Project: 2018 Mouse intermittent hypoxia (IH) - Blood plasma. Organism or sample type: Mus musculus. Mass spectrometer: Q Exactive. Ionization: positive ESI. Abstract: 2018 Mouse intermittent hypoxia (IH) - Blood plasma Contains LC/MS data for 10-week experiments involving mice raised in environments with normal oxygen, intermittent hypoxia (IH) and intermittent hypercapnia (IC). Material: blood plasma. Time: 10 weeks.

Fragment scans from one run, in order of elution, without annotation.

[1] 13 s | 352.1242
ProductMz,Height
80.9480,933
90.9767,1000
132.9876,61
158.9641,237
179.0342,62
216.9229,66

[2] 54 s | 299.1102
ProductMz,Height
68.0431,17
72.8776,21
80.9480,19
89.0597,27
109.1015,30
120.1623,18
133.9781,18
155.1548,20
175.9472,20
201.0638,18
224.0915,20
299.1103,1000

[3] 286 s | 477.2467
ProductMz,Height
51.0213,24
67.8969,27
80.9481,36
81.0701,27
111.0443,35
119.0861,45
129.0551,31
141.8457,33
279.2319,34
437.1932,58
456.9814,32
477.2465,1000
